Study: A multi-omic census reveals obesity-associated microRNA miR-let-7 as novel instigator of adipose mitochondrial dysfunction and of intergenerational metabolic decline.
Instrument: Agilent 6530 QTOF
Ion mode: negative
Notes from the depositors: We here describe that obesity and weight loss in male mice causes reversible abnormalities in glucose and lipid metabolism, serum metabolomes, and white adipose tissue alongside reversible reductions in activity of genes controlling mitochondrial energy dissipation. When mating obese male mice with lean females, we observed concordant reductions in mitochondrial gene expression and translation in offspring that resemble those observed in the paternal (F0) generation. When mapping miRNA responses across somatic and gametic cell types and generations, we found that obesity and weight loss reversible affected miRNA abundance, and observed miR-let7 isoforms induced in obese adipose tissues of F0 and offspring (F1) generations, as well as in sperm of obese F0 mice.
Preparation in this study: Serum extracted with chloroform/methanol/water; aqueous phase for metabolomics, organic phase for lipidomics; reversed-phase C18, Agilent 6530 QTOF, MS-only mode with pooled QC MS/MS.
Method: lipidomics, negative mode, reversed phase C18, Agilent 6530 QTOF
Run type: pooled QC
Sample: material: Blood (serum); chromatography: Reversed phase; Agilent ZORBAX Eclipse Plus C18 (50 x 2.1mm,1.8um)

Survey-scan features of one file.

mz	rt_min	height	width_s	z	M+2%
171.097	6.36	1.5e3	11	-	-
203.027	6.36	1.4e3	4	-	-
233.028	6.36	1.1e3	6	-	-
285.181	6.38	2.3e3	52	-	-
793.579	6.38	1.3e3	4	-	-
822.630	6.38	1.2e3	4	-	-
938.556	6.38	3.0e3	7	1	-
1085.722	6.38	2.8e3	6	1	35
808.547	6.38	2.2e3	8	1	-
939.668	6.38	1.5e3	9	-	-
401.135	6.38	1.4e3	10	-	-
376.102	6.38	1.2e3	7	-	-
910.541	6.38	1.1e3	10	-	-
481.424	6.39	2.4e3	15	-	-
1020.556	6.40	2.6e3	7	1	-
827.634	6.40	1.2e3	8	-	-
291.196	6.41	2.6e3	6	-	-
826.621	6.41	2.0e3	5	-	-
824.625	6.41	1.3e3	4	-	-
862.628	6.42	2.2e3	7	-	-
997.560	6.42	1.3e3	6	-	-
580.395	6.42	1.1e3	24	-	-
297.084	6.42	1.1e3	6	-	-
810.562	6.43	2.7e3	6	1	-
914.553	6.43	2.7e3	5	-	-
319.229	6.43	1.5e3	52	-	-
884.638	6.43	1.4e3	13	1	57
309.172	6.43	2.1e3	4	-	-
812.656	6.43	1.3e3	6	1	-
101.933	6.43	1.1e3	16	-	-
826.632	6.44	2.0e3	6	-	-
155.000	6.44	1.9e3	13	-	-
531.441	6.44	1.4e3	6	-	-
545.454	6.45	2.3e3	10	1	-
996.556	6.45	2.0e3	7	-	-
203.032	6.45	1.4e3	6	-	-
892.592	6.45	1.4e3	10	-	-
974.571	6.45	1.1e3	6	-	-
626.568	6.46	2.4e3	11	-	-
401.134	6.46	1.2e3	3	-	-
1078.560	6.46	1.2e3	8	-	-
852.632	6.47	1.6e3	7	1	-
888.558	6.47	1.1e3	6	1	-
291.198	6.48	2.9e3	32	-	-
1022.573	6.48	2.5e3	8	1	-
941.588	6.48	1.9e3	5	-	-
1104.572	6.48	1.2e3	6	1	-
113.069	6.48	2.4e3	4	-	-
197.048	6.48	2.3e3	126	-	-
600.511	6.48	1.6e3	7	1	51
1118.665	6.48	1.3e3	11	1	-
313.082	6.48	1.2e3	5	-	-
627.555	6.48	1.2e3	4	-	-
159.976	6.49	2.9e3	23	-	-
916.571	6.49	2.2e3	8	1	30
353.205	6.49	1.5e3	17	-	-
678.528	6.49	1.5e3	7	1	-
564.530	6.49	1.2e3	7	1	-
305.215	6.50	3.0e3	164	-	-
276.991	6.50	2.4e3	19	-	-
529.459	6.50	2.0e3	28	-	-
667.597	6.50	2.0e3	8	1	-
225.005	6.50	1.6e3	5	-	-
430.156	6.50	1.3e3	45	-	-
321.003	6.50	1.3e3	22	-	-
401.140	6.50	1.3e3	3	-	-
998.570	6.51	1.9e3	6	-	-
800.566	6.51	1.8e3	6	1	-
233.032	6.51	1.5e3	10	-	-
537.015	6.51	1.1e3	18	-	-
101.001	6.52	2.1e3	20	-	-
755.585	6.52	1.3e3	5	-	-
955.646	6.53	2.2e3	14	-	-
223.139	6.53	1.9e3	3	-	-
1036.646	6.53	1.6e3	8	1	-
794.571	6.53	1.2e3	9	-	-
248.960	6.53	3.0e3	33	-	-
956.659	6.54	2.2e3	6	1	31
878.648	6.54	2.2e3	6	1	68
819.608	6.54	1.7e3	6	1	-
863.639	6.54	1.1e3	18	-	-
341.110	6.55	2.8e3	51	-	-
203.027	6.55	1.3e3	2	-	-
979.647	6.55	1.3e3	9	-	-
924.669	6.56	3.0e3	8	1	-
171.098	6.56	1.6e3	6	-	-
563.464	6.56	1.2e3	6	-	-
860.630	6.57	3.1e3	7	-	-
862.636	6.57	1.7e3	7	-	-
195.083	6.57	1.7e3	36	-	-
978.642	6.57	2.3e3	6	-	-
1060.645	6.57	1.1e3	5	-	-
430.159	6.57	1.1e3	3	-	-
217.121	6.58	1.9e3	11	-	-
401.135	6.58	1.4e3	7	-	-
802.575	6.59	1.4e3	8	-	-
1167.668	6.60	1.3e3	8	-	-
1004.662	6.60	1.3e3	11	-	-
823.624	6.60	1.1e3	9	1	-
297.082	6.60	1.1e3	5	-	-
771.635	6.61	2.5e3	8	1	-
581.429	6.61	2.2e3	5	1	54
1173.686	6.62	1.7e3	6	1	-
1085.667	6.62	1.5e3	8	1	37
852.647	6.62	1.2e3	9	1	48
926.675	6.62	1.2e3	7	-	-
1091.683	6.62	2.6e3	7	1	35
1003.661	6.62	2.2e3	7	-	-
821.628	6.62	2.1e3	7	1	-
155.005	6.62	1.9e3	4	-	-
421.159	6.62	1.5e3	4	-	-
171.131	6.62	1.1e3	5	-	-
400.145	6.63	2.9e3	64	-	-
365.032	6.63	1.1e3	15	-	-
628.530	6.63	1.1e3	3	-	-
225.056	6.63	1.1e3	7	-	-
888.661	6.64	1.4e3	6	-	-
1011.676	6.64	1.3e3	11	-	-
930.667	6.64	1.2e3	4	-	-
723.526	6.65	1.2e3	5	-	-
925.663	6.65	1.2e3	7	-	-
531.442	6.65	1.1e3	7	1	-
970.708	6.66	1.1e3	14	1	-
165.040	6.66	1.1e3	6	-	-
890.689	6.67	1.8e3	9	1	-
704.556	6.67	1.4e3	10	1	-
212.099	6.67	1.2e3	63	-	-
1112.682	6.67	1.1e3	7	-	-
914.659	6.67	2.9e3	9	1	34
942.684	6.67	2.5e3	7	1	34
335.033	6.67	2.0e3	29	-	-
804.612	6.68	2.9e3	8	1	-
836.633	6.68	2.0e3	9	1	57
861.675	6.68	2.0e3	6	-	-
415.304	6.68	1.3e3	25	-	-
1037.702	6.68	1.3e3	10	-	-
873.021	6.68	1.2e3	8	-	-
797.653	6.69	2.8e3	8	-	-
1029.680	6.69	2.1e3	8	1	-
1111.684	6.69	1.8e3	8	1	-
699.522	6.69	1.6e3	5	1	-
1193.686	6.69	1.5e3	9	-	-
466.308	6.69	1.4e3	24	-	-
269.246	6.69	1.3e3	4	-	-
171.135	6.69	1.1e3	7	-	-
1117.700	6.70	3.1e3	8	1	-
113.072	6.70	2.4e3	5	-	-
253.033	6.70	1.5e3	4	-	-
626.568	6.72	2.8e3	7	-	-
179.056	6.72	1.9e3	63	-	-
288.012	6.72	1.9e3	8	-	-
321.004	6.72	1.4e3	4	-	-
818.590	6.72	1.4e3	7	-	-
888.684	6.72	1.3e3	9	-	-
1194.682	6.72	1.1e3	11	1	-
269.089	6.73	2.0e3	22	-	-
1199.702	6.73	1.7e3	9	1	35
887.697	6.73	1.4e3	6	-	-
908.653	6.74	3.1e3	7	1	-
832.644	6.74	1.9e3	12	-	-
225.005	6.74	1.7e3	6	-	-
884.668	6.74	1.5e3	5	1	-
627.571	6.74	1.3e3	7	-	-
788.563	6.74	1.1e3	9	1	-
880.645	6.74	1.1e3	6	1	-
968.700	6.75	2.1e3	6	-	-
936.673	6.75	2.1e3	7	1	30
181.070	6.75	2.1e3	23	-	-
916.699	6.75	1.5e3	7	-	-
482.150	6.75	1.4e3	47	-	-
171.097	6.75	1.3e3	8	-	-
422.132	6.76	2.4e3	65	-	-
889.674	6.76	1.4e3	11	-	-
409.305	6.76	1.2e3	4	-	-
223.182	6.76	1.1e3	5	-	-
862.652	6.77	2.8e3	8	1	53
940.670	6.77	2.7e3	8	-	-
886.693	6.77	2.4e3	6	-	-
401.139	6.77	1.3e3	3	-	-
816.588	6.77	1.2e3	8	1	-
421.155	6.77	2.2e3	38	-	-
646.552	6.77	1.4e3	7	-	-
912.665	6.77	1.2e3	8	-	-
610.575	6.78	2.6e3	8	1	-
700.598	6.78	1.3e3	5	1	-
297.083	6.78	1.2e3	4	-	-
397.226	6.78	1.2e3	19	-	-
914.675	6.78	1.2e3	5	-	-
724.568	6.79	2.6e3	7	1	-
983.010	6.79	1.3e3	90	-	-
790.576	6.79	1.2e3	8	-	-
537.014	6.79	1.1e3	8	-	-
113.070	6.80	3.2e3	4	-	-
233.028	6.80	1.5e3	15	-	-
454.116	6.80	1.4e3	40	-	-
965.998	6.80	1.2e3	59	-	-
309.176	6.81	2.2e3	49	-	-
666.601	6.81	1.9e3	11	-	-
305.212	6.82	2.2e3	3	-	-
376.100	6.82	2.2e3	42	-	-
